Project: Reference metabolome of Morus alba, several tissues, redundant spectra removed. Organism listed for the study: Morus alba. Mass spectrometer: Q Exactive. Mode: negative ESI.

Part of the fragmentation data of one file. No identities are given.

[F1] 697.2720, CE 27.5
moz 249.1130 I 100, moz 517.2078 I 95, moz 59.0125 I 76, moz 161.1327 I 65, moz 205.1230 I 47, moz 71.0126 I 44,
moz 89.0232 I 27, moz 101.0233 I 27, moz 191.0553 I 23, moz 113.0233 I 19, moz 135.0440 I 15, moz 85.0282 I 15,
moz 518.2109 I 12, moz 119.0340 I 10

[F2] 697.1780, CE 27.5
moz 59.0125 I 100, moz 119.0491 I 4, moz 137.0235 I 3, moz 163.0395 I 3, moz 193.0496 I 3, moz 121.0282 I 2

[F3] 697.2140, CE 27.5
moz 135.0441 I 100, moz 227.0709 I 85, moz 381.0977 I 67, moz 535.1606 I 65, moz 271.0612 I 59, moz 109.0284 I 45,
moz 543.1509 I 41, moz 153.0185 I 24, moz 153.0548 I 22, moz 67.0176 I 17, moz 211.0393 I 15, moz 225.0551 I 15,
moz 313.0718 I 13, moz 697.2130 I 13

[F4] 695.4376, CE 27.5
moz 59.0125 I 100, moz 635.4167 I 25, moz 89.0231 I 14, moz 71.0126 I 14, moz 101.0232 I 11, moz 161.0447 I 9,
moz 113.0233 I 8, moz 179.0552 I 8, moz 119.0338 I 7, moz 695.4329 I 5, moz 85.0283 I 4, moz 636.4207 I 4,
moz 73.0281 I 3, moz 143.0340 I 3

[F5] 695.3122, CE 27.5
moz 59.0125 I 100, moz 695.3116 I 49, moz 78.9578 I 14

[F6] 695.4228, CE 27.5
moz 635.4012 I 100, moz 59.0125 I 99, moz 653.4116 I 75, moz 71.0125 I 57, moz 101.0232 I 35, moz 85.0283 I 28,
moz 113.0234 I 27, moz 636.4040 I 18, moz 89.0232 I 15, moz 73.0282 I 14, moz 491.3586 I 13, moz 654.4137 I 11,
moz 695.4210 I 11, moz 83.0125 I 9

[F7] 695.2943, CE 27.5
moz 663.2673 I 100, moz 285.0405 I 96, moz 319.1297 I 75, moz 538.2205 I 65, moz 631.2421 I 52, moz 587.2521 I 48,
moz 307.1083 I 40, moz 351.0995 I 37, moz 59.0126 I 35, moz 327.1231 I 30, moz 94.0285 I 27, moz 255.0307 I 27,
moz 284.0326 I 27, moz 301.1186 I 27

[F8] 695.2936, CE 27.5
moz 663.2682 I 100, moz 319.1300 I 76, moz 59.0125 I 63, moz 191.0557 I 56, moz 538.2205 I 53, moz 695.2917 I 45,
moz 631.2437 I 35, moz 94.0287 I 34, moz 587.2505 I 33, moz 71.0126 I 28, moz 301.1205 I 28, moz 506.1938 I 25,
moz 135.0442 I 22, moz 85.0283 I 20

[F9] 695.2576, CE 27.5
moz 334.1170 I 100, moz 662.2604 I 56, moz 446.1738 I 51, moz 430.1786 I 42, moz 59.0125 I 41, moz 663.2665 I 40,
moz 522.1893 I 36, moz 257.0929 I 36, moz 290.1285 I 33, moz 259.1097 I 33, moz 448.1891 I 32, moz 271.1096 I 29,
moz 275.1035 I 28, moz 71.0124 I 26

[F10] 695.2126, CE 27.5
moz 137.0235 I 100, moz 501.1192 I 99, moz 123.0440 I 56, moz 391.0823 I 55, moz 109.0284 I 46, moz 175.0756 I 37,
moz 695.2124 I 34, moz 273.0407 I 32, moz 347.0925 I 28, moz 227.0710 I 21, moz 193.0860 I 20, moz 502.1248 I 17,
moz 135.0440 I 15, moz 59.0126 I 14

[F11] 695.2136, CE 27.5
moz 137.0235 I 100, moz 695.2124 I 35, moz 109.0285 I 35, moz 677.2026 I 35, moz 135.0442 I 20, moz 273.0408 I 19,
moz 229.0503 I 13, moz 567.1656 I 12, moz 159.0444 I 10, moz 175.0757 I 10, moz 187.0395 I 10, moz 59.0125 I 9,
moz 65.0384 I 9, moz 501.1198 I 8

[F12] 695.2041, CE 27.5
moz 191.0554 I 100, moz 353.0869 I 12, moz 85.0282 I 5, moz 285.0403 I 4, moz 283.0249 I 4, moz 192.0588 I 3,
moz 255.0297 I 3, moz 173.0450 I 3, moz 93.0334 I 3, moz 135.0443 I 3, moz 59.0125 I 2, moz 179.0341 I 2,
moz 161.0241 I 2

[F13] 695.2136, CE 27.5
moz 137.0235 I 100, moz 695.2134 I 34, moz 677.2025 I 33, moz 109.0284 I 33, moz 135.0441 I 19, moz 273.0403 I 19,
moz 229.0501 I 13, moz 187.0390 I 11, moz 159.0444 I 10, moz 501.1195 I 9, moz 567.1653 I 9, moz 475.1408 I 9,
moz 93.0334 I 8, moz 135.0076 I 7

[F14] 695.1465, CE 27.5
moz 113.0233 I 100, moz 285.0404 I 77, moz 283.0247 I 66, moz 71.0126 I 58, moz 59.0125 I 48, moz 85.0283 I 42,
moz 89.0232 I 39, moz 161.0447 I 37, moz 255.0298 I 35, moz 651.1554 I 28, moz 191.0554 I 27, moz 489.1026 I 24,
moz 101.0232 I 21, moz 447.0932 I 20

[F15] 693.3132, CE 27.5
moz 191.0555 I 100, moz 469.2234 I 25, moz 85.0282 I 15, moz 59.0125 I 13, moz 93.0333 I 9, moz 135.0440 I 8,
moz 451.2137 I 8, moz 109.0285 I 8, moz 661.2855 I 6, moz 425.2331 I 6, moz 71.0125 I 5, moz 87.0076 I 5,
moz 173.0450 I 5, moz 161.0235 I 5

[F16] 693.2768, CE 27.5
moz 349.1404 I 100, moz 257.0931 I 29, moz 272.1167 I 16, moz 259.1089 I 12, moz 275.1035 I 12, moz 290.1271 I 11,
moz 243.1137 I 11, moz 350.1430 I 10, moz 334.1170 I 8, moz 229.0975 I 7, moz 191.0557 I 5, moz 244.1213 I 5,
moz 316.1058 I 4, moz 331.1297 I 4

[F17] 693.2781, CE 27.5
moz 675.2662 I 100, moz 511.1960 I 89, moz 295.1088 I 52, moz 693.2775 I 50, moz 643.2394 I 45, moz 661.2512 I 35,
moz 420.1575 I 31, moz 479.1713 I 29, moz 512.2015 I 26, moz 406.1390 I 26, moz 96.9590 I 26, moz 676.2705 I 25,
moz 390.1459 I 22, moz 281.0925 I 19

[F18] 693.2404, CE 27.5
moz 57.0332 I 100, moz 417.1554 I 72, moz 99.0440 I 45, moz 181.0498 I 44, moz 166.0263 I 31, moz 101.0232 I 16,
moz 125.0232 I 16, moz 191.0556 I 14, moz 59.0125 I 13, moz 387.1093 I 8, moz 137.0233 I 7, moz 418.1600 I 7,
moz 151.0025 I 7, moz 71.0124 I 6

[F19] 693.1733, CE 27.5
moz 113.0234 I 100, moz 85.0282 I 58, moz 693.1729 I 51, moz 235.0455 I 33, moz 71.0126 I 29, moz 175.0240 I 24,
moz 59.0125 I 23, moz 95.0128 I 16, moz 72.9918 I 13, moz 73.0284 I 12, moz 87.0078 I 11, moz 129.0184 I 10,
moz 99.0076 I 10, moz 397.1002 I 10

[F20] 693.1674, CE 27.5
moz 133.0285 I 100, moz 177.0185 I 53, moz 135.0441 I 32, moz 351.0718 I 32, moz 173.0448 I 24, moz 191.0554 I 24,
moz 105.0334 I 16, moz 285.0407 I 12, moz 179.0343 I 9, moz 93.0335 I 8, moz 269.0813 I 6, moz 123.0443 I 5,
moz 241.0500 I 5, moz 313.0721 I 5

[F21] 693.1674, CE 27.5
moz 191.0554 I 100, moz 353.0877 I 14, moz 135.0442 I 9, moz 133.0285 I 7, moz 85.0282 I 7, moz 93.0334 I 6,
moz 173.0444 I 5, moz 351.0721 I 5, moz 192.0586 I 4, moz 179.0349 I 4, moz 177.0187 I 3, moz 59.0125 I 3,
moz 161.0236 I 2, moz 693.1634 I 2

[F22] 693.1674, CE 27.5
moz 173.0448 I 100, moz 353.0876 I 75, moz 135.0442 I 66, moz 179.0342 I 60, moz 191.0554 I 57, moz 93.0334 I 28,
moz 177.0185 I 17, moz 133.0286 I 13, moz 351.0718 I 13, moz 85.0282 I 7, moz 111.0441 I 5, moz 354.0915 I 5,
moz 67.0176 I 5, moz 137.0234 I 4

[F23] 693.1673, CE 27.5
moz 191.0554 I 100, moz 177.0186 I 17, moz 353.0877 I 11, moz 85.0283 I 5, moz 93.0334 I 3, moz 133.0285 I 3,
moz 192.0584 I 3, moz 339.0719 I 2, moz 135.0441 I 2

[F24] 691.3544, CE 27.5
moz 293.2122 I 100, moz 397.1350 I 81, moz 59.0125 I 56, moz 415.1455 I 48, moz 71.0126 I 47, moz 89.0232 I 37,
moz 101.0232 I 36, moz 275.2016 I 28, moz 235.1700 I 25, moz 113.0233 I 18, moz 235.0818 I 16, moz 125.0233 I 14,
moz 119.0340 I 14, moz 87.0074 I 11

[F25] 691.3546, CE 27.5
moz 293.2124 I 100, moz 397.1353 I 70, moz 59.0125 I 53, moz 71.0126 I 43, moz 415.1460 I 37, moz 101.0233 I 35,
moz 89.0232 I 34, moz 275.2018 I 22, moz 113.0234 I 16, moz 171.1019 I 13, moz 235.0819 I 13, moz 119.0340 I 13,
moz 125.0234 I 12, moz 87.0075 I 11

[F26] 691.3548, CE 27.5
moz 293.2123 I 100, moz 415.1457 I 27, moz 397.1350 I 24, moz 59.0125 I 23, moz 71.0126 I 16, moz 89.0233 I 13,
moz 101.0233 I 11, moz 294.2152 I 9, moz 223.1335 I 7, moz 195.1382 I 7, moz 275.2018 I 6, moz 113.0232 I 6,
moz 85.0281 I 5, moz 125.0234 I 4

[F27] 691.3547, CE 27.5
moz 293.2123 I 100, moz 397.1350 I 60, moz 59.0125 I 53, moz 275.2015 I 51, moz 415.1453 I 42, moz 71.0126 I 35,
moz 235.1701 I 34, moz 101.0232 I 28, moz 89.0232 I 28, moz 191.0554 I 19, moz 113.0234 I 15, moz 119.0340 I 11,
moz 235.0822 I 10, moz 125.0232 I 9

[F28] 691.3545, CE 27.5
moz 293.2123 I 100, moz 415.1457 I 22, moz 397.1350 I 19, moz 59.0125 I 18, moz 71.0126 I 13, moz 89.0232 I 11,
moz 101.0232 I 9, moz 294.2157 I 8, moz 195.1383 I 7, moz 113.0233 I 5, moz 223.1337 I 5, moz 275.2012 I 4,
moz 125.0233 I 4, moz 235.0820 I 4

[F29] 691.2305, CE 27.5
moz 59.0125 I 100, moz 341.1087 I 19, moz 305.1240 I 19, moz 101.0232 I 14, moz 71.0125 I 12, moz 89.0232 I 10,
moz 191.0555 I 8, moz 113.0232 I 8, moz 73.0282 I 7, moz 161.0445 I 7, moz 263.1133 I 6, moz 179.0555 I 4,
moz 85.0282 I 4, moz 119.0340 I 4

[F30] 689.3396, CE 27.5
moz 291.1966 I 100, moz 397.1347 I 40, moz 59.0125 I 28, moz 415.1457 I 23, moz 71.0125 I 22, moz 101.0233 I 17,
moz 89.0232 I 16, moz 292.2001 I 9, moz 113.0233 I 9, moz 111.0804 I 7, moz 85.0282 I 5, moz 119.0337 I 5,
moz 235.0817 I 5, moz 125.0233 I 4

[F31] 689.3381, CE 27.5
moz 291.1966 I 100, moz 397.1348 I 40, moz 59.0125 I 28, moz 71.0126 I 22, moz 415.1455 I 21, moz 101.0233 I 16,
moz 89.0231 I 15, moz 292.1996 I 9, moz 113.0233 I 7, moz 111.0804 I 7, moz 125.0234 I 6, moz 85.0281 I 5,
moz 235.0805 I 5, moz 195.1383 I 5

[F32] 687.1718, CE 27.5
moz 137.0235 I 100, moz 509.1089 I 56, moz 150.0677 I 42, moz 135.0442 I 41, moz 59.0125 I 31, moz 525.3442 I 30,
moz 355.0457 I 30, moz 515.0976 I 25, moz 179.1071 I 20, moz 109.0284 I 19, moz 71.0125 I 17, moz 235.0602 I 12,
moz 491.0982 I 12, moz 89.0233 I 11

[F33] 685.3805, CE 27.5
moz 685.3803 I 100, moz 150.0677 I 33, moz 523.3275 I 25, moz 179.1070 I 18, moz 477.3219 I 8, moz 137.0235 I 8,
moz 164.0834 I 7, moz 507.0928 I 5, moz 163.0754 I 5, moz 343.2130 I 5, moz 123.0442 I 3, moz 355.0458 I 2,
moz 462.2991 I 2, moz 524.3321 I 2

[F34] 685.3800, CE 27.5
moz 685.3805 I 100, moz 150.0677 I 35, moz 523.3273 I 23, moz 179.1069 I 15, moz 163.0757 I 7, moz 164.0836 I 5,
moz 343.2122 I 4, moz 477.3214 I 4, moz 524.3315 I 2, moz 149.0598 I 2, moz 320.1997 I 2, moz 505.3143 I 2,
moz 462.2987 I 2, moz 522.3199 I 2

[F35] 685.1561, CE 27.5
moz 137.0234 I 100, moz 507.0931 I 73, moz 123.0441 I 42, moz 355.0457 I 34, moz 515.0985 I 24, moz 150.0677 I 22,
moz 109.0285 I 19, moz 151.0391 I 18, moz 233.0450 I 16, moz 523.3273 I 16, moz 489.0764 I 14, moz 179.1069 I 11,
moz 59.0125 I 10, moz 152.0106 I 9

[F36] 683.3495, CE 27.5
moz 579.3385 I 100, moz 521.1814 I 94, moz 59.0125 I 93, moz 135.0442 I 86, moz 597.3494 I 72, moz 71.0126 I 56,
moz 109.0284 I 48, moz 257.0818 I 47, moz 367.1184 I 43, moz 101.0232 I 37, moz 85.0282 I 35, moz 177.0549 I 32,
moz 227.0707 I 29, moz 139.0392 I 26

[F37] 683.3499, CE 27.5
moz 59.0125 I 100, moz 135.0442 I 100, moz 579.3381 I 89, moz 521.1815 I 87, moz 597.3491 I 73, moz 71.0126 I 59,
moz 257.0822 I 48, moz 109.0285 I 43, moz 101.0234 I 38, moz 177.0550 I 37, moz 367.1186 I 36, moz 227.0707 I 28,
moz 85.0283 I 28, moz 113.0234 I 24

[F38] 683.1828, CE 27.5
moz 191.0554 I 100, moz 353.0878 I 29, moz 93.0334 I 16, moz 135.0441 I 16, moz 179.0341 I 10, moz 173.0448 I 7,
moz 59.0124 I 6, moz 85.0282 I 6, moz 317.0876 I 5, moz 71.0126 I 5, moz 155.0342 I 5, moz 683.1818 I 5,
moz 161.0235 I 5, moz 133.0285 I 5

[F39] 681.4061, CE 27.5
moz 283.2643 I 100, moz 397.1350 I 83, moz 59.0125 I 40, moz 71.0125 I 40, moz 89.0232 I 34, moz 101.0233 I 34,
moz 415.1458 I 32, moz 235.0822 I 16, moz 113.0233 I 16, moz 125.0235 I 13, moz 119.0339 I 11, moz 85.0282 I 10,
moz 87.0076 I 9, moz 284.2682 I 9

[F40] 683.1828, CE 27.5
moz 191.0554 I 100, moz 353.0878 I 29, moz 93.0334 I 16, moz 135.0441 I 16, moz 179.0341 I 10, moz 173.0448 I 7,
moz 59.0124 I 6, moz 85.0282 I 6, moz 317.0876 I 5, moz 71.0126 I 5, moz 155.0342 I 5, moz 683.1818 I 5,
moz 161.0235 I 5, moz 133.0285 I 5

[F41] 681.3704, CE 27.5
moz 59.0125 I 100, moz 621.3491 I 94, moz 639.3593 I 90, moz 71.0125 I 70, moz 101.0232 I 45, moz 85.0283 I 35,
moz 113.0233 I 32, moz 477.3066 I 29, moz 89.0232 I 25, moz 191.0556 I 22, moz 73.0282 I 20, moz 459.2965 I 16,
moz 640.3628 I 15, moz 681.3736 I 13

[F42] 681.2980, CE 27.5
moz 681.2973 I 100, moz 59.0125 I 77, moz 71.0126 I 61, moz 89.0232 I 56, moz 101.0233 I 36, moz 119.0340 I 19,
moz 113.0233 I 19, moz 191.0552 I 16, moz 501.2328 I 15, moz 85.0284 I 15, moz 73.0282 I 12, moz 151.0388 I 11,
moz 99.0076 I 9, moz 125.0234 I 8

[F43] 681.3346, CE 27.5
moz 59.0125 I 100, moz 71.0126 I 65, moz 191.0557 I 45, moz 101.0232 I 43, moz 577.3226 I 40, moz 595.3339 I 34,
moz 639.3580 I 33, moz 621.3473 I 28, moz 85.0283 I 27, moz 113.0234 I 27, moz 175.0244 I 21, moz 73.0281 I 19,
moz 89.0232 I 19, moz 87.0076 I 15

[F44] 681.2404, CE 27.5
moz 417.1554 I 100, moz 181.0499 I 44, moz 166.0263 I 42, moz 59.0125 I 41, moz 335.1276 I 28, moz 191.0552 I 23,
moz 71.0125 I 18, moz 151.0029 I 15, moz 135.0441 I 14, moz 519.1848 I 13, moz 387.1074 I 12, moz 173.0446 I 11,
moz 649.2549 I 10, moz 418.1584 I 10

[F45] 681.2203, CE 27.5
moz 135.0442 I 100, moz 255.0661 I 69, moz 527.1559 I 68, moz 109.0284 I 48, moz 365.1029 I 40, moz 137.0234 I 36,
moz 203.0707 I 35, moz 191.0554 I 29, moz 153.0549 I 24, moz 681.2125 I 19, moz 227.0712 I 16, moz 59.0125 I 15,
moz 67.0176 I 14, moz 519.1656 I 13

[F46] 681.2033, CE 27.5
moz 59.0125 I 100, moz 433.1501 I 82, moz 71.0125 I 64, moz 637.2166 I 53, moz 89.0231 I 53, moz 101.0231 I 44,
moz 191.0554 I 36, moz 113.0236 I 33, moz 373.1292 I 27, moz 135.0441 I 26, moz 85.0284 I 25, moz 73.0281 I 25,
moz 109.0281 I 20, moz 577.2852 I 20

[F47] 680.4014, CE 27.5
moz 61.9870 I 100, moz 307.1907 I 4, moz 309.2069 I 3, moz 78.9577 I 2

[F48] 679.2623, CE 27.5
moz 335.1247 I 100, moz 273.1244 I 23, moz 317.1141 I 18, moz 229.0978 I 14, moz 136.0759 I 9, moz 150.0551 I 9,
moz 230.1202 I 9, moz 122.0601 I 9, moz 257.0932 I 9, moz 336.1279 I 8, moz 245.0929 I 6, moz 59.0125 I 5,
moz 255.1139 I 4, moz 136.0395 I 4

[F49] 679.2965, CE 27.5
moz 191.0553 I 100, moz 679.2966 I 59, moz 93.0333 I 39, moz 137.0234 I 38, moz 173.0447 I 34, moz 135.0441 I 32,
moz 505.2440 I 20, moz 109.0284 I 19, moz 85.0282 I 10, moz 87.0075 I 9, moz 151.0390 I 8, moz 59.0125 I 8,
moz 111.0441 I 7, moz 136.0155 I 7

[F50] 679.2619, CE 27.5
moz 335.1248 I 100, moz 273.1244 I 21, moz 317.1141 I 20, moz 229.0977 I 14, moz 150.0552 I 9, moz 122.0601 I 9,
moz 136.0758 I 9, moz 230.1199 I 9, moz 257.0927 I 7, moz 336.1277 I 7, moz 245.0933 I 6, moz 255.1139 I 4,
moz 136.0393 I 3, moz 94.0286 I 3

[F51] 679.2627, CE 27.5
moz 335.1247 I 100, moz 273.1245 I 24, moz 317.1140 I 22, moz 229.0977 I 16, moz 136.0758 I 10, moz 122.0601 I 10,
moz 150.0551 I 9, moz 230.1199 I 9, moz 257.0926 I 8, moz 336.1277 I 7, moz 59.0125 I 7, moz 245.0927 I 5,
moz 228.1034 I 4, moz 136.0396 I 4

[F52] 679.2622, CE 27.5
moz 335.1250 I 100, moz 273.1245 I 20, moz 317.1144 I 18, moz 229.0980 I 13, moz 284.0323 I 10, moz 255.0293 I 9,
moz 136.0758 I 9, moz 150.0551 I 8, moz 122.0601 I 8, moz 230.1204 I 7, moz 59.0126 I 7, moz 336.1286 I 7,
moz 257.0933 I 7, moz 635.1638 I 6

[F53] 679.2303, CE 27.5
moz 59.0125 I 100, moz 293.1243 I 35, moz 251.1133 I 33, moz 71.0126 I 23, moz 341.1081 I 19, moz 101.0232 I 16,
moz 161.0448 I 12, moz 89.0232 I 11, moz 113.0232 I 9, moz 85.0282 I 8, moz 73.0282 I 7, moz 337.1501 I 5,
moz 179.0551 I 4, moz 233.1028 I 4

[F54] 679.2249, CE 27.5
moz 175.0757 I 100, moz 59.0125 I 55, moz 135.0442 I 47, moz 355.1396 I 39, moz 335.1255 I 31, moz 89.0232 I 29,
moz 71.0126 I 29, moz 161.0236 I 21, moz 101.0233 I 20, moz 679.2206 I 17, moz 119.0339 I 15, moz 107.0492 I 15,
moz 499.1606 I 10, moz 113.0232 I 10

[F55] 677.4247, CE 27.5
moz 327.2175 I 100, moz 349.1995 I 90, moz 233.1155 I 68, moz 191.0553 I 37, moz 427.2486 I 30, moz 193.0839 I 26,
moz 171.1018 I 26, moz 251.1285 I 19, moz 85.0283 I 16, moz 97.0283 I 15, moz 211.1333 I 14, moz 165.1275 I 14,
moz 261.1106 I 13, moz 135.0443 I 13

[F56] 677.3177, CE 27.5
moz 173.0448 I 100, moz 191.0554 I 83, moz 427.2485 I 46, moz 93.0334 I 38, moz 645.2914 I 21, moz 135.0441 I 17,
moz 471.2386 I 15, moz 85.0284 I 9, moz 59.0126 I 8, moz 137.0235 I 8, moz 111.0441 I 7, moz 71.0124 I 7,
moz 134.0364 I 6, moz 428.2526 I 6

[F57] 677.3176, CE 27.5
moz 191.0554 I 100, moz 645.2917 I 17, moz 85.0282 I 11, moz 93.0334 I 8, moz 135.0442 I 7, moz 173.0445 I 5,
moz 646.2954 I 4, moz 192.0593 I 4, moz 87.0076 I 3, moz 127.0392 I 3, moz 59.0125 I 2, moz 453.2267 I 2

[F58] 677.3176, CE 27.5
moz 191.0554 I 100, moz 645.2916 I 19, moz 85.0282 I 11, moz 135.0442 I 10, moz 93.0334 I 9, moz 192.0591 I 4,
moz 646.2951 I 4, moz 87.0076 I 3, moz 173.0447 I 3, moz 453.2282 I 3, moz 127.0391 I 3, moz 179.0340 I 2

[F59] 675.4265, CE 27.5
moz 59.0125 I 100

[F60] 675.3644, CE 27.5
moz 331.1890 I 100, moz 222.0869 I 61, moz 223.0945 I 29, moz 329.1732 I 18, moz 365.1524 I 17, moz 307.1914 I 16,
moz 277.2169 I 15, moz 71.0125 I 15, moz 260.1023 I 11, moz 221.1155 I 10, moz 59.0124 I 10, moz 332.1927 I 9,
moz 193.0842 I 8, moz 191.0549 I 7

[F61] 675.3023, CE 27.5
moz 191.0554 I 100, moz 483.2413 I 30, moz 85.0283 I 12, moz 93.0334 I 9, moz 173.0448 I 9, moz 135.0442 I 7,
moz 59.0125 I 6, moz 484.2447 I 5, moz 199.0394 I 4, moz 161.0231 I 4, moz 192.0587 I 4, moz 179.0340 I 3,
moz 87.0076 I 3, moz 439.2518 I 3

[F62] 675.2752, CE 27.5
moz 277.2172 I 100, moz 593.2729 I 81, moz 152.9949 I 66, moz 78.9578 I 53, moz 397.1345 I 45, moz 59.0125 I 38,
moz 71.0126 I 33, moz 89.0232 I 29, moz 101.0233 I 28, moz 415.1452 I 25, moz 241.0111 I 18, moz 191.0554 I 17,
moz 135.0441 I 17, moz 113.0233 I 14

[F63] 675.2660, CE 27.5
moz 189.0914 I 100, moz 119.0491 I 92, moz 309.1496 I 64, moz 59.0125 I 19, moz 191.0553 I 19, moz 71.0125 I 18,
moz 675.2645 I 16, moz 633.2554 I 15, moz 101.0232 I 11, moz 113.0233 I 11, moz 203.1070 I 10, moz 96.9588 I 10,
moz 85.0283 I 9, moz 310.1539 I 7

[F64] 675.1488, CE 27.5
moz 413.0645 I 100, moz 523.1010 I 65, moz 675.1464 I 36, moz 137.0234 I 33, moz 191.0559 I 27, moz 373.1654 I 20,
moz 161.0235 I 19, moz 59.0125 I 18, moz 135.0440 I 17, moz 109.0283 I 14, moz 361.0690 I 14, moz 171.1016 I 13,
moz 123.0440 I 13, moz 295.0222 I 13

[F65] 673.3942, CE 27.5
moz 325.2018 I 100, moz 223.0948 I 81, moz 329.1733 I 76, moz 201.1125 I 48, moz 278.1136 I 41, moz 347.1836 I 34,
moz 213.1127 I 32, moz 235.0951 I 30, moz 307.1915 I 28, moz 260.1031 I 21, moz 125.0962 I 19, moz 193.0837 I 17,
moz 289.1812 I 14, moz 171.1020 I 12

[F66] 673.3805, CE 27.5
moz 673.3801 I 100, moz 136.0520 I 38, moz 165.0914 I 32, moz 511.3266 I 22, moz 465.3227 I 13, moz 493.3178 I 11,
moz 149.0599 I 11, moz 150.0678 I 10, moz 59.0126 I 7, moz 191.0552 I 6, moz 135.0441 I 4, moz 512.3311 I 4,
moz 96.9591 I 4, moz 164.0836 I 4

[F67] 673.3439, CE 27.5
moz 209.1178 I 100, moz 227.1284 I 13, moz 116.9275 I 10, moz 96.9588 I 6, moz 210.1213 I 6, moz 253.0925 I 5,
moz 83.0490 I 4, moz 163.1121 I 4, moz 59.0125 I 4, moz 98.9547 I 4, moz 171.1019 I 3, moz 71.0125 I 3,
moz 101.0232 I 2, moz 191.0558 I 2

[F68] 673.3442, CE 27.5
moz 209.1177 I 100, moz 227.1283 I 13, moz 210.1212 I 7, moz 253.0927 I 6, moz 83.0490 I 4, moz 163.1122 I 4,
moz 59.0124 I 3, moz 171.1019 I 3, moz 71.0126 I 2, moz 247.1341 I 2, moz 191.0553 I 2

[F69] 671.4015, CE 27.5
moz 671.4015 I 100, moz 150.0677 I 51, moz 509.3484 I 33, moz 179.1071 I 17, moz 463.3429 I 14, moz 163.0757 I 12,
moz 448.3197 I 11, moz 149.0598 I 8, moz 329.2331 I 7, moz 164.0834 I 6, moz 510.3511 I 6, moz 508.3399 I 4,
moz 59.0126 I 4, moz 178.0990 I 4

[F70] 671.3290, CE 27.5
moz 671.3276 I 100, moz 108.0206 I 68, moz 152.0106 I 67, moz 109.0285 I 45, moz 153.0185 I 26, moz 373.2592 I 22,
moz 59.0125 I 7, moz 71.0125 I 6, moz 85.0282 I 5, moz 96.9590 I 5, moz 191.0554 I 4, moz 95.0126 I 4,
moz 135.0442 I 4, moz 171.1024 I 4

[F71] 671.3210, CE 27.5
moz 161.0235 I 100, moz 361.1057 I 74, moz 135.0442 I 47, moz 339.1236 I 47, moz 177.0913 I 44, moz 221.0813 I 19,
moz 321.1134 I 14, moz 121.0284 I 12, moz 91.0542 I 8, moz 122.0364 I 8, moz 362.1091 I 7, moz 133.0284 I 7,
moz 203.0710 I 7, moz 159.0807 I 7

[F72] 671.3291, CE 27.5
moz 671.3270 I 100, moz 152.0106 I 65, moz 108.0206 I 61, moz 109.0285 I 40, moz 153.0184 I 23, moz 373.2593 I 21,
moz 59.0126 I 14, moz 191.0553 I 9, moz 71.0126 I 8, moz 135.0445 I 7, moz 137.0232 I 7, moz 111.0078 I 6,
moz 85.0283 I 6, moz 93.0334 I 6

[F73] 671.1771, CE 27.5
moz 137.0235 I 100, moz 135.0442 I 32, moz 109.0284 I 27, moz 517.1146 I 15, moz 209.1178 I 14, moz 93.0334 I 12,
moz 379.0814 I 12, moz 335.0922 I 11, moz 217.0502 I 10, moz 671.1791 I 10, moz 363.0869 I 10, moz 533.1450 I 10,
moz 125.0233 I 9, moz 59.0126 I 9

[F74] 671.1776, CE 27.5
moz 535.1609 I 100, moz 381.0978 I 94, moz 135.0442 I 85, moz 271.0612 I 79, moz 227.0709 I 50, moz 109.0283 I 38,
moz 153.0184 I 34, moz 225.0553 I 24, moz 211.0396 I 18, moz 153.0548 I 17, moz 536.1645 I 14, moz 67.0176 I 14,
moz 91.0541 I 10, moz 175.0392 I 10

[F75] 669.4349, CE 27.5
moz 323.2225 I 100, moz 669.4338 I 83, moz 313.1785 I 80, moz 291.1965 I 52, moz 305.2122 I 20, moz 185.1174 I 19,
moz 171.1018 I 16, moz 121.1011 I 14, moz 135.0441 I 12, moz 137.0962 I 11, moz 125.0962 I 11, moz 245.1905 I 10,
moz 324.2259 I 9, moz 345.2039 I 7

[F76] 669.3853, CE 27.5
moz 669.3863 I 100, moz 150.0677 I 52, moz 507.3330 I 26, moz 179.1070 I 16, moz 461.3270 I 11, moz 446.3035 I 10,
moz 163.0755 I 9, moz 149.0599 I 8, moz 327.2177 I 7, moz 164.0835 I 6, moz 59.0126 I 6, moz 137.0234 I 6,
moz 123.0441 I 5, moz 508.3356 I 4

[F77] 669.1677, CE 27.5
moz 191.0555 I 100, moz 315.0723 I 40, moz 152.0108 I 28, moz 108.0207 I 22, moz 153.0188 I 12, moz 353.0876 I 10,
moz 109.0286 I 7, moz 173.0447 I 6, moz 179.0342 I 6, moz 70.0644 I 5, moz 85.0284 I 4, moz 135.0441 I 4,
moz 315.1065 I 4, moz 161.0239 I 3

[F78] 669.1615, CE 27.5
moz 167.0343 I 100, moz 149.0236 I 73, moz 137.0236 I 72, moz 669.1597 I 53, moz 121.0285 I 52, moz 109.0284 I 43,
moz 59.0125 I 32, moz 123.0443 I 27, moz 163.0396 I 27, moz 191.0340 I 25, moz 501.1187 I 22, moz 135.0443 I 21,
moz 391.0830 I 19, moz 209.0445 I 18

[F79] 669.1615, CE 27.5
moz 137.0234 I 100, moz 123.0441 I 43, moz 109.0284 I 29, moz 517.1137 I 26, moz 379.0813 I 24, moz 363.0874 I 22,
moz 151.0392 I 21, moz 531.1307 I 16, moz 217.0503 I 16, moz 473.1236 I 14, moz 335.0928 I 14, moz 93.0332 I 11,
moz 669.1583 I 10, moz 135.0443 I 10

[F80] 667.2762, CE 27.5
moz 579.2966 I 100, moz 381.0980 I 74, moz 135.0442 I 71, moz 191.0554 I 64, moz 109.0284 I 61, moz 271.0612 I 53,
moz 475.1396 I 48, moz 149.0599 I 34, moz 59.0126 I 33, moz 71.0126 I 32, moz 227.0714 I 31, moz 429.2280 I 28,
moz 281.0453 I 24, moz 623.2833 I 24

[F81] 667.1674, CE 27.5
moz 59.0125 I 100, moz 78.9578 I 7, moz 171.1022 I 7, moz 277.2178 I 5, moz 152.9948 I 4, moz 71.0125 I 4,
moz 109.0281 I 3, moz 135.0443 I 3, moz 191.0553 I 3, moz 201.1116 I 3

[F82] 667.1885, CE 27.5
moz 151.0391 I 100, moz 461.1454 I 47, moz 257.0817 I 37, moz 419.1347 I 9, moz 107.0490 I 7, moz 109.0283 I 6,
moz 59.0125 I 5, moz 462.1470 I 5, moz 191.0555 I 5, moz 93.0334 I 4, moz 149.0234 I 4, moz 361.1635 I 4,
moz 71.0126 I 3, moz 163.0393 I 3

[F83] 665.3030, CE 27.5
moz 59.0125 I 100, moz 561.2910 I 94, moz 579.3018 I 71, moz 71.0125 I 66, moz 101.0232 I 39, moz 113.0234 I 31,
moz 85.0283 I 26, moz 89.0231 I 26, moz 621.3132 I 17, moz 73.0283 I 16, moz 580.3071 I 15, moz 399.2387 I 13,
moz 191.0553 I 12, moz 161.0443 I 12

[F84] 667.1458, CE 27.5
moz 489.0826 I 100, moz 137.0234 I 52, moz 123.0441 I 47, moz 337.0350 I 23, moz 151.0391 I 23, moz 490.0859 I 11,
moz 109.0284 I 11, moz 293.0455 I 10, moz 237.0555 I 10, moz 59.0125 I 9, moz 265.0510 I 7, moz 153.0183 I 7,
moz 461.0888 I 7, moz 163.0391 I 7

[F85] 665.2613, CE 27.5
moz 577.2748 I 100, moz 159.0442 I 75, moz 109.0284 I 71, moz 417.2280 I 71, moz 74.0235 I 70, moz 191.0555 I 64,
moz 135.0442 I 62, moz 292.0743 I 58, moz 116.0342 I 56, moz 203.0344 I 52, moz 59.0125 I 45, moz 467.2441 I 39,
moz 361.1436 I 35, moz 215.1274 I 34

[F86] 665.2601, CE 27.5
moz 191.0554 I 100, moz 577.2796 I 84, moz 135.0441 I 67, moz 417.2278 I 66, moz 59.0125 I 63, moz 109.0285 I 59,
moz 159.0445 I 56, moz 96.9588 I 53, moz 203.0344 I 52, moz 467.2430 I 30, moz 429.2263 I 27, moz 89.0232 I 26,
moz 292.0738 I 26, moz 192.0590 I 25

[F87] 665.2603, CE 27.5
moz 577.2807 I 100, moz 135.0443 I 50, moz 109.0284 I 46, moz 467.2435 I 35, moz 159.0444 I 34, moz 292.0741 I 33,
moz 429.2285 I 25, moz 215.1286 I 19, moz 417.2276 I 19, moz 361.1418 I 18, moz 578.2838 I 15, moz 191.0344 I 15,
moz 160.0522 I 14, moz 363.1610 I 14

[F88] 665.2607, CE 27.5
moz 577.2813 I 100, moz 135.0441 I 50, moz 109.0285 I 35, moz 467.2448 I 29, moz 429.2278 I 29, moz 159.0444 I 28,
moz 292.0739 I 22, moz 417.2266 I 20, moz 578.2839 I 18, moz 215.1286 I 17, moz 191.0344 I 14, moz 361.1416 I 14,
moz 363.1603 I 13, moz 241.1234 I 13

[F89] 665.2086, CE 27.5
moz 417.1566 I 100, moz 181.0500 I 71, moz 166.0263 I 53, moz 59.0125 I 51, moz 71.0126 I 32, moz 561.2889 I 24,
moz 191.0552 I 21, moz 101.0235 I 19, moz 151.0029 I 17, moz 579.3037 I 15, moz 113.0231 I 14, moz 89.0230 I 13,
moz 135.0437 I 12, moz 173.0447 I 12

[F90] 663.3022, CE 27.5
moz 135.0442 I 100, moz 191.0555 I 61, moz 93.0334 I 50, moz 173.0448 I 43, moz 663.3042 I 40, moz 471.2386 I 28,
moz 179.0343 I 25, moz 308.0905 I 16, moz 351.0726 I 15, moz 133.0287 I 14, moz 151.0391 I 12, moz 352.0792 I 12,
moz 134.0365 I 11, moz 137.0235 I 9

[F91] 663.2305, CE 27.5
moz 119.0492 I 100, moz 501.1766 I 94, moz 321.1129 I 52, moz 59.0126 I 36, moz 71.0126 I 20, moz 101.0232 I 15,
moz 89.0233 I 15, moz 502.1823 I 12, moz 319.1302 I 11, moz 191.0557 I 8, moz 96.9588 I 8, moz 587.2488 I 8,
moz 113.0236 I 7, moz 201.0555 I 6
